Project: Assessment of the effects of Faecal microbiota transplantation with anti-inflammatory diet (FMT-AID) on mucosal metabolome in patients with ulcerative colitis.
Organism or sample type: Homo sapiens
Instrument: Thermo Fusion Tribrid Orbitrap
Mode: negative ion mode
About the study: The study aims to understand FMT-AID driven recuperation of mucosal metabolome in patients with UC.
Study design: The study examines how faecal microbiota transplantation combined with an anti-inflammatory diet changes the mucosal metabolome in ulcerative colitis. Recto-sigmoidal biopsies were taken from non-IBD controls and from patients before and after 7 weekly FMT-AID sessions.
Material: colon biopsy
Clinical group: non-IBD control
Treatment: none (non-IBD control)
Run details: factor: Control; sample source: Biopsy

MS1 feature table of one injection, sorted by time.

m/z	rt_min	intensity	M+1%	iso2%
359.8795	1.26	2.1e4	-	-
188.9999	1.26	2.1e4	-	-
298.9632	1.26	2.1e4	-	-
351.0715	1.26	2.0e4	-	-
251.8632	1.26	2.0e4	-	-
258.0387	1.26	1.9e4	-	-
171.8964	1.26	1.8e4	-	-
159.8601	1.26	1.7e4	-	-
206.8700	1.26	1.6e4	-	-
305.0327	1.26	1.5e4	-	-
194.9872	1.26	1.5e4	-	-
225.9152	1.26	1.4e4	-	-
241.0581	1.26	1.2e4	-	-
349.0553	1.26	1.2e4	-	-
290.9453	1.26	1.2e4	-	-
243.7555	1.26	1.1e4	-	-
345.0790	1.26	1.1e4	-	-
168.9439	1.26	9.9e3	-	-
223.8316	1.29	5.2e4	-	-
208.9536	1.29	5.0e4	-	-
148.9800	1.29	4.1e4	-	-
211.8940	1.29	2.8e4	-	-
197.8132	1.29	2.6e4	-	-
366.0577	1.29	2.4e4	-	-
250.9516	1.29	1.9e4	-	-
260.9252	1.29	1.7e4	-	-
151.0225	1.29	1.6e4	-	-
212.8870	1.29	1.5e4	-	-
164.8395	1.29	1.4e4	-	-
311.0154	1.29	1.4e4	-	-
171.0663	1.29	1.3e4	-	-
208.8671	1.29	1.3e4	-	-
197.8150	1.29	1.1e4	-	-
214.8840	1.29	1.1e4	-	-
277.8869	1.29	1.0e4	-	-
156.9252	1.31	8.3e4	-	-
275.8896	1.31	3.7e4	-	-
197.8026	1.31	3.1e4	-	-
406.0667	1.31	2.1e4	-	-
195.8058	1.31	2.1e4	-	-
